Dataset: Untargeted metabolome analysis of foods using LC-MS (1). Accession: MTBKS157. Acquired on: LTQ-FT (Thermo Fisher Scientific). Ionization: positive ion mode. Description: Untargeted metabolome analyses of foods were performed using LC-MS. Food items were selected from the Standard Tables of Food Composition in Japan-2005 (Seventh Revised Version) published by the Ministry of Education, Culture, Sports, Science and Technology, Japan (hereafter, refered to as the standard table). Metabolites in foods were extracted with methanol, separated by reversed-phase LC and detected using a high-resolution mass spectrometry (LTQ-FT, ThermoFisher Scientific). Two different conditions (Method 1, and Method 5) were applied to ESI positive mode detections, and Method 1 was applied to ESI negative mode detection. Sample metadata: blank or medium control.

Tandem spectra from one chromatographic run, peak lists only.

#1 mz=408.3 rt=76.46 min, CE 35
mass/charge | 127.0 | 191.1 | 221.0 | 231.1 | 252.7 | 265.3 | 282.2 | 323.1 | 337.1 | 341.4 | 373.3 | 390.4 | 391.6
rel. int. | 3 | 4 | 10 | 9 | 14 | 15 | 14 | 14 | 6 | 23 | 11 | 100 | 18

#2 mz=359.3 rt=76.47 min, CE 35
mass/charge | 199.8 | 245.2 | 247.5 | 249.5 | 251.3 | 265.5 | 271.1 | 290.3 | 303.3 | 317.9 | 323.4 | 325.4 | 341.3 | 350.2
rel. int. | 4 | 4 | 4 | 3 | 12 | 3 | 3 | 3 | 4 | 5 | 9 | 6 | 100 | 6

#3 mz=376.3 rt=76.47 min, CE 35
mass/charge | 213.0 | 228.2 | 271.1 | 327.1 | 335.9 | 341.4 | 357.9 | 358.5
rel. int. | 17 | 40 | 42 | 95 | 100 | 35 | 24 | 24

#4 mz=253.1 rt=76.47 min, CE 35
mass/charge | 98.7 | 129.0 | 134.9 | 141.8 | 151.1 | 152.0 | 196.2 | 198.2 | 211.2 | 219.0 | 236.0 | 239.4 | 253.1
rel. int. | 9 | 16 | 3 | 4 | 39 | 6 | 8 | 6 | 9 | 9 | 28 | 13 | 100

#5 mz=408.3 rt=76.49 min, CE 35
mass/charge | 139.4 | 148.9 | 249.1 | 266.2 | 281.9 | 341.3 | 355.2 | 390.6
rel. int. | 100 | 86 | 38 | 71 | 49 | 46 | 25 | 84

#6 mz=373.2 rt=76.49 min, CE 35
mass/charge | 157.0 | 172.7 | 239.1 | 250.8 | 271.4 | 279.0 | 281.1 | 285.1 | 327.5 | 337.4 | 339.3 | 355.2 | 356.5 | 364.3
rel. int. | 6 | 8 | 11 | 6 | 5 | 9 | 13 | 6 | 5 | 7 | 5 | 100 | 11 | 16

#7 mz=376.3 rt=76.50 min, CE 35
mass/charge | 164.1 | 181.2 | 220.3 | 223.4 | 253.2 | 273.0 | 277.3 | 324.8 | 340.6 | 341.2 | 342.1 | 358.2 | 359.0 | 361.5
rel. int. | 8 | 16 | 7 | 6 | 9 | 13 | 13 | 10 | 30 | 64 | 9 | 49 | 100 | 6

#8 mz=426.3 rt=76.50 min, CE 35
mass/charge | 134.9 | 152.0 | 212.2 | 263.1 | 280.0 | 284.1 | 298.0 | 332.5 | 366.2 | 408.3
rel. int. | 12 | 32 | 20 | 9 | 16 | 17 | 18 | 26 | 35 | 100

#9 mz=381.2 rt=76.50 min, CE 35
mass/charge | 162.1 | 168.1 | 193.3 | 208.9 | 231.4 | 267.1 | 268.2 | 276.0 | 293.3 | 335.4 | 340.2 | 345.4 | 363.3 | 364.0
rel. int. | 6 | 4 | 9 | 9 | 4 | 5 | 4 | 28 | 12 | 20 | 7 | 12 | 100 | 9

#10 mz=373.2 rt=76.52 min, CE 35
mass/charge | 121.0 | 156.7 | 183.1 | 226.9 | 265.2 | 279.3 | 324.2 | 332.2 | 337.1 | 352.3 | 355.2 | 356.4 | 357.5 | 364.8
rel. int. | 3 | 4 | 3 | 7 | 3 | 15 | 7 | 20 | 12 | 7 | 100 | 5 | 6 | 8

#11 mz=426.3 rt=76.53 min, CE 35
mass/charge | 125.2 | 134.9 | 169.4 | 223.4 | 254.2 | 294.7 | 304.2 | 337.2 | 349.4 | 368.2 | 395.5 | 404.0 | 408.2 | 409.0
rel. int. | 15 | 20 | 10 | 13 | 16 | 16 | 11 | 21 | 9 | 14 | 31 | 30 | 100 | 15

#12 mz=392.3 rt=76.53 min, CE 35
mass/charge | 137.1 | 156.8 | 166.4 | 167.1 | 195.3 | 223.3 | 238.9 | 276.1 | 279.9 | 335.2 | 343.0 | 357.0 | 373.9 | 375.3
rel. int. | 16 | 9 | 16 | 100 | 14 | 14 | 15 | 12 | 31 | 58 | 23 | 14 | 24 | 34

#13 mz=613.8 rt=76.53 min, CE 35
mass/charge | 199.8 | 277.0 | 321.6 | 330.4 | 369.0 | 553.6 | 568.0 | 569.8 | 581.4 | 595.6 | 596.5 | 597.9
rel. int. | 29 | 100 | 56 | 16 | 30 | 38 | 34 | 61 | 50 | 51 | 14 | 42

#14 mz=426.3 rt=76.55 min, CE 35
mass/charge | 174.7 | 188.3 | 241.2 | 243.3 | 254.0 | 266.3 | 357.0 | 370.2 | 371.0 | 383.0 | 385.8 | 390.2 | 408.3 | 409.4
rel. int. | 6 | 9 | 8 | 7 | 12 | 16 | 7 | 6 | 8 | 26 | 22 | 10 | 100 | 6

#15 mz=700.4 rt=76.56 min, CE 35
mass/charge | 235.2 | 269.3 | 309.0 | 359.0 | 366.7 | 401.2 | 403.0 | 508.2 | 612.5 | 625.1 | 639.3 | 647.4 | 683.2 | 685.2
rel. int. | 5 | 2 | 2 | 2 | 3 | 2 | 3 | 3 | 10 | 2 | 8 | 2 | 100 | 14

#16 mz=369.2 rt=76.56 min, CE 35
mass/charge | 121.2 | 169.1 | 193.1 | 195.0 | 249.2 | 253.2 | 267.2 | 281.2 | 295.3 | 299.2 | 309.1 | 314.8 | 328.3 | 351.2
rel. int. | 14 | 14 | 28 | 21 | 15 | 28 | 30 | 35 | 31 | 13 | 21 | 22 | 14 | 100

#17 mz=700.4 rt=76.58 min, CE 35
mass/charge | 225.2 | 269.2 | 309.1 | 321.5 | 356.8 | 367.4 | 433.8 | 459.4 | 462.8 | 630.8 | 639.3 | 665.0 | 682.4 | 683.4
rel. int. | 5 | 6 | 7 | 6 | 6 | 8 | 7 | 10 | 28 | 9 | 17 | 6 | 30 | 100

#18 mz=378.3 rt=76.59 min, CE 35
mass/charge | 141.1 | 151.0 | 161.3 | 217.0 | 246.2 | 273.4 | 289.0 | 306.1 | 328.9 | 340.4 | 343.1 | 360.1 | 361.0 | 369.0
rel. int. | 22 | 40 | 48 | 100 | 28 | 22 | 92 | 17 | 15 | 15 | 50 | 79 | 45 | 47

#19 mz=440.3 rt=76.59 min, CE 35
mass/charge | 151.2 | 208.9 | 231.0 | 273.0 | 279.3 | 293.2 | 353.5 | 369.0 | 377.5 | 395.0 | 397.8 | 399.4 | 408.8 | 422.3
rel. int. | 19 | 19 | 45 | 20 | 21 | 22 | 38 | 24 | 35 | 43 | 78 | 52 | 30 | 100

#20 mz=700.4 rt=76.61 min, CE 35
mass/charge | 223.3 | 266.3 | 269.2 | 279.0 | 313.2 | 374.7 | 386.8 | 409.4 | 419.4 | 545.1 | 579.2 | 582.3 | 595.3 | 683.3
rel. int. | 6 | 5 | 14 | 6 | 8 | 24 | 7 | 3 | 4 | 3 | 3 | 4 | 19 | 100

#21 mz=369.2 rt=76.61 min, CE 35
mass/charge | 173.2 | 221.1 | 239.4 | 249.3 | 255.1 | 267.1 | 281.2 | 283.3 | 295.2 | 309.2 | 327.4 | 333.4 | 348.2 | 351.3
rel. int. | 44 | 27 | 32 | 43 | 44 | 57 | 59 | 38 | 42 | 37 | 26 | 99 | 25 | 100

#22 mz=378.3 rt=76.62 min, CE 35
mass/charge | 144.7 | 163.1 | 181.2 | 191.5 | 203.1 | 222.9 | 251.4 | 264.1 | 277.1 | 289.0 | 324.7 | 343.2 | 360.2 | 361.2
rel. int. | 35 | 38 | 17 | 20 | 44 | 20 | 20 | 18 | 24 | 28 | 21 | 21 | 100 | 74

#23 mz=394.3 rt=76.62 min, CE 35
mass/charge | 149.9 | 236.2 | 280.1 | 323.4 | 327.4 | 336.0 | 347.0 | 350.1 | 356.5 | 360.3 | 363.1 | 376.2 | 377.2
rel. int. | 12 | 21 | 9 | 18 | 7 | 38 | 26 | 12 | 10 | 17 | 55 | 54 | 100

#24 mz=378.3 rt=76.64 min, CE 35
mass/charge | 112.6 | 114.1 | 126.8 | 173.3 | 188.5 | 192.8 | 196.3 | 207.4 | 259.3 | 291.1 | 342.4 | 360.3 | 361.2 | 369.6
rel. int. | 9 | 20 | 28 | 15 | 18 | 17 | 67 | 38 | 17 | 8 | 18 | 100 | 72 | 59

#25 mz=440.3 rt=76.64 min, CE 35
mass/charge | 139.0 | 157.0 | 221.3 | 232.0 | 243.0 | 346.1 | 352.3 | 386.7 | 409.2 | 417.5 | 422.3
rel. int. | 100 | 39 | 67 | 21 | 15 | 74 | 30 | 44 | 29 | 27 | 15

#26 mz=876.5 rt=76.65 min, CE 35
mass/charge | 250.1 | 462.2 | 507.5 | 592.6 | 859.7 | 865.6 | 876.8
rel. int. | 6 | 9 | 13 | 10 | 100 | 41 | 14

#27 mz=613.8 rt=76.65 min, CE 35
mass/charge | 307.2 | 356.4 | 525.7 | 526.5 | 573.2 | 577.1
rel. int. | 80 | 86 | 100 | 87 | 61 | 50

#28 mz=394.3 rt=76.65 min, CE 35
mass/charge | 119.0 | 198.2 | 199.3 | 235.4 | 244.1 | 284.2 | 291.0 | 330.6 | 359.0 | 376.4 | 377.3
rel. int. | 14 | 19 | 19 | 19 | 31 | 10 | 23 | 23 | 19 | 95 | 100

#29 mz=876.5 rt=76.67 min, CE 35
mass/charge | 271.0 | 313.3 | 353.2 | 401.2 | 489.1 | 623.6 | 746.8 | 776.2 | 778.0 | 784.2 | 840.1 | 859.3 | 859.9 | 863.9
rel. int. | 7 | 5 | 5 | 12 | 7 | 3 | 6 | 4 | 4 | 14 | 4 | 100 | 14 | 6

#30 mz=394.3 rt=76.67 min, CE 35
mass/charge | 150.9 | 179.9 | 239.2 | 254.3 | 301.1 | 325.0 | 332.4 | 336.5 | 350.3 | 359.2 | 374.0 | 376.5 | 377.4 | 394.3
rel. int. | 17 | 3 | 7 | 9 | 11 | 3 | 15 | 8 | 3 | 9 | 10 | 55 | 100 | 10

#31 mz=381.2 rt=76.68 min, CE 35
mass/charge | 137.0 | 166.0 | 195.1 | 209.1 | 210.2 | 239.3 | 289.3 | 293.2 | 294.6 | 309.5 | 312.5 | 335.2 | 361.4 | 363.4
rel. int. | 11 | 5 | 4 | 4 | 6 | 4 | 4 | 3 | 5 | 8 | 11 | 8 | 5 | 100

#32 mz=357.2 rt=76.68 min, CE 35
mass/charge | 145.6 | 153.2 | 165.2 | 245.0 | 249.1 | 256.4 | 283.3 | 293.0 | 310.9 | 315.1 | 316.0 | 339.3 | 340.3 | 344.4
rel. int. | 6 | 4 | 2 | 6 | 4 | 4 | 3 | 2 | 3 | 2 | 19 | 100 | 11 | 5

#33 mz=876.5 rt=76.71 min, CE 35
mass/charge | 265.1 | 269.1 | 308.8 | 313.1 | 341.3 | 462.4 | 489.2 | 519.8 | 579.5 | 589.8 | 815.5 | 820.6 | 859.3
rel. int. | 12 | 4 | 15 | 5 | 4 | 10 | 11 | 4 | 13 | 4 | 13 | 6 | 100

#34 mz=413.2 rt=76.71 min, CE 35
mass/charge | 213.1 | 249.1 | 257.1 | 263.3 | 282.9 | 291.3 | 299.3 | 311.2 | 313.0 | 319.4 | 367.9 | 369.6 | 395.3 | 398.3
rel. int. | 13 | 34 | 15 | 13 | 22 | 15 | 24 | 21 | 11 | 17 | 19 | 13 | 100 | 13

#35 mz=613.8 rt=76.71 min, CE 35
mass/charge | 221.1 | 241.4 | 331.3 | 370.9 | 379.2 | 399.2 | 456.8 | 479.0 | 483.2 | 542.1 | 552.2 | 590.8 | 595.4 | 596.2
rel. int. | 45 | 37 | 92 | 36 | 30 | 74 | 90 | 50 | 30 | 61 | 78 | 67 | 100 | 90

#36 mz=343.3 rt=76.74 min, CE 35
mass/charge | 243.1 | 247.1 | 294.3 | 297.3 | 307.2 | 325.2 | 326.0
rel. int. | 1 | 2 | 1 | 1 | 5 | 100 | 1

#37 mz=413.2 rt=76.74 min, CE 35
mass/charge | 183.2 | 257.3 | 261.3 | 263.2 | 269.3 | 271.1 | 290.4 | 299.1 | 307.4 | 350.1 | 364.2 | 367.2 | 384.9 | 395.4
rel. int. | 8 | 12 | 18 | 7 | 8 | 10 | 9 | 39 | 17 | 10 | 11 | 23 | 7 | 100

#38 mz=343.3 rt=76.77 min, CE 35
mass/charge | 109.0 | 307.2 | 325.3
rel. int. | 2 | 3 | 100

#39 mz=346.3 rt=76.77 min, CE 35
mass/charge | 154.9 | 195.2 | 211.1 | 235.2 | 241.2 | 263.6 | 275.1 | 279.4 | 293.2 | 297.1 | 310.9 | 315.1 | 328.1 | 329.0
rel. int. | 35 | 22 | 22 | 24 | 24 | 12 | 12 | 15 | 78 | 54 | 80 | 14 | 48 | 100

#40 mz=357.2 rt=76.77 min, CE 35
mass/charge | 137.0 | 245.2 | 263.3 | 298.2 | 303.1 | 307.0 | 315.1 | 315.8 | 321.4 | 326.1 | 329.3 | 333.3 | 339.3 | 347.7
rel. int. | 2 | 9 | 4 | 2 | 2 | 2 | 3 | 4 | 7 | 2 | 2 | 2 | 100 | 4

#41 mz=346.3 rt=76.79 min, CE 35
mass/charge | 151.2 | 169.0 | 211.4 | 223.4 | 226.5 | 227.3 | 251.1 | 267.2 | 269.5 | 293.2 | 300.7 | 311.0 | 328.4 | 329.0
rel. int. | 20 | 12 | 55 | 10 | 12 | 33 | 13 | 13 | 11 | 46 | 14 | 10 | 100 | 53

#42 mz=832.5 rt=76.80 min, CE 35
mass/charge | 269.2 | 356.8 | 358.3 | 441.2 | 489.1 | 528.9 | 581.8 | 667.3 | 698.5 | 711.3 | 727.3 | 749.2 | 796.3 | 815.3
rel. int. | 9 | 12 | 11 | 6 | 5 | 4 | 9 | 4 | 12 | 8 | 33 | 6 | 5 | 100

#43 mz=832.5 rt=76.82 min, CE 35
mass/charge | 251.4 | 312.6 | 352.7 | 385.2 | 489.3 | 535.7 | 573.2 | 577.1 | 665.4 | 683.2 | 768.6 | 774.4 | 805.3 | 815.3
rel. int. | 6 | 10 | 7 | 5 | 5 | 7 | 8 | 7 | 6 | 4 | 4 | 5 | 6 | 100

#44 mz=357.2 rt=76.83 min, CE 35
mass/charge | 135.0 | 187.1 | 197.1 | 221.1 | 251.4 | 262.3 | 264.3 | 265.3 | 272.4 | 310.2 | 323.4 | 341.3 | 342.0 | 350.4
rel. int. | 2 | 3 | 4 | 2 | 13 | 2 | 2 | 6 | 4 | 5 | 3 | 100 | 2 | 2

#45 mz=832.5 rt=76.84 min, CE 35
mass/charge | 269.2 | 310.0 | 311.0 | 312.9 | 382.9 | 401.0 | 447.1 | 533.3 | 572.8 | 711.7 | 727.4 | 797.2 | 815.3 | 816.4
rel. int. | 11 | 6 | 9 | 19 | 7 | 6 | 9 | 8 | 7 | 5 | 17 | 7 | 100 | 39

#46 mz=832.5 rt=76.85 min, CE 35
mass/charge | 265.0 | 353.2 | 427.4 | 446.9 | 617.1 | 711.6 | 779.3 | 814.8 | 815.5
rel. int. | 13 | 3 | 4 | 3 | 7 | 6 | 18 | 7 | 100

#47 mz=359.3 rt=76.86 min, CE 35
mass/charge | 139.0 | 219.1 | 248.3 | 251.3 | 256.8 | 294.3 | 299.2 | 305.4 | 310.5 | 313.2 | 315.4 | 323.3 | 341.2 | 342.0
rel. int. | 2 | 2 | 2 | 9 | 2 | 5 | 5 | 2 | 2 | 3 | 3 | 5 | 100 | 3

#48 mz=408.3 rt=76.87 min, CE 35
mass/charge | 131.0 | 153.0 | 251.1 | 265.2 | 267.3 | 269.1 | 279.5 | 299.3 | 337.5 | 342.8 | 344.2 | 359.3 | 367.1 | 390.5
rel. int. | 10 | 12 | 8 | 27 | 13 | 13 | 24 | 11 | 9 | 6 | 13 | 8 | 14 | 100

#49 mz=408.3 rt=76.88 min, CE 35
mass/charge | 247.1 | 259.4 | 297.3 | 323.3 | 325.3 | 337.3 | 341.4 | 343.3 | 359.0 | 373.3 | 387.3 | 390.4 | 391.2 | 398.8
rel. int. | 9 | 8 | 13 | 12 | 16 | 14 | 16 | 11 | 17 | 8 | 17 | 100 | 39 | 21

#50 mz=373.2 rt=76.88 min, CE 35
mass/charge | 121.1 | 168.9 | 186.8 | 227.0 | 241.3 | 252.7 | 267.2 | 278.9 | 281.2 | 319.5 | 325.2 | 337.1 | 354.7 | 355.4
rel. int. | 7 | 10 | 6 | 9 | 9 | 9 | 28 | 12 | 24 | 10 | 16 | 9 | 54 | 100

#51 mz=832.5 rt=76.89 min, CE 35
mass/charge | 235.5 | 269.3 | 282.4 | 306.1 | 309.1 | 353.3 | 410.8 | 448.3 | 488.9 | 517.4 | 532.8 | 728.4 | 815.4 | 816.3
rel. int. | 3 | 2 | 4 | 2 | 5 | 3 | 4 | 6 | 2 | 2 | 5 | 24 | 100 | 29

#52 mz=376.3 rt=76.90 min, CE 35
mass/charge | 140.0 | 168.8 | 176.8 | 205.2 | 300.9 | 341.4 | 345.1 | 358.3 | 359.1
rel. int. | 17 | 72 | 13 | 66 | 48 | 26 | 43 | 100 | 59

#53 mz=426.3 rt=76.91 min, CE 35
mass/charge | 132.9 | 197.2 | 211.1 | 245.1 | 293.3 | 325.3 | 357.4 | 359.1 | 365.0 | 365.9 | 380.5 | 382.3 | 390.3 | 408.2
rel. int. | 22 | 27 | 21 | 63 | 21 | 38 | 61 | 38 | 81 | 26 | 61 | 38 | 54 | 100

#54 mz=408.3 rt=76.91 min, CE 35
mass/charge | 149.0 | 201.0 | 201.9 | 241.4 | 265.0 | 287.2 | 311.9 | 319.1 | 329.2 | 343.2 | 377.0 | 380.6 | 390.2 | 391.1
rel. int. | 34 | 15 | 24 | 12 | 13 | 31 | 12 | 18 | 14 | 15 | 17 | 25 | 100 | 83

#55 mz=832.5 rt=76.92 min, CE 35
mass/charge | 264.6 | 354.0 | 442.4 | 445.5 | 490.1 | 628.8 | 703.2 | 727.3 | 728.4 | 771.3 | 815.4 | 816.4
rel. int. | 17 | 9 | 13 | 10 | 12 | 4 | 9 | 11 | 9 | 9 | 73 | 100

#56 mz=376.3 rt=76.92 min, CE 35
mass/charge | 165.1 | 181.1 | 191.2 | 197.0 | 290.1 | 312.5 | 316.5 | 327.2 | 330.1 | 331.4 | 341.2 | 358.3 | 359.0 | 366.8
rel. int. | 14 | 16 | 14 | 16 | 17 | 23 | 12 | 12 | 13 | 20 | 76 | 85 | 100 | 17

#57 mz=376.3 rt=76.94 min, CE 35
mass/charge | 152.9 | 181.1 | 189.2 | 192.7 | 197.3 | 299.3 | 323.4 | 327.1 | 340.9 | 341.5 | 344.3 | 358.1 | 359.2 | 367.5
rel. int. | 11 | 26 | 15 | 9 | 16 | 6 | 12 | 9 | 100 | 31 | 15 | 23 | 26 | 24

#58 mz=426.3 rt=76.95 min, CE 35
mass/charge | 197.2 | 319.4 | 380.0 | 385.2 | 390.6 | 408.2 | 417.2
rel. int. | 15 | 15 | 21 | 31 | 66 | 100 | 22

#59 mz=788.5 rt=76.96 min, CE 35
mass/charge | 268.9 | 283.7 | 323.1 | 400.9 | 447.4 | 485.6 | 491.4 | 572.3 | 576.6 | 649.1 | 665.3 | 727.2 | 770.9 | 771.5
rel. int. | 38 | 27 | 46 | 23 | 13 | 23 | 66 | 13 | 17 | 53 | 18 | 35 | 53 | 100

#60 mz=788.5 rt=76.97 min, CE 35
mass/charge | 235.1 | 297.4 | 313.1 | 401.0 | 429.2 | 444.9 | 456.6 | 603.9 | 620.8 | 623.6 | 750.2 | 752.3 | 753.1 | 771.3
rel. int. | 6 | 4 | 6 | 4 | 3 | 3 | 6 | 13 | 3 | 4 | 3 | 6 | 5 | 100
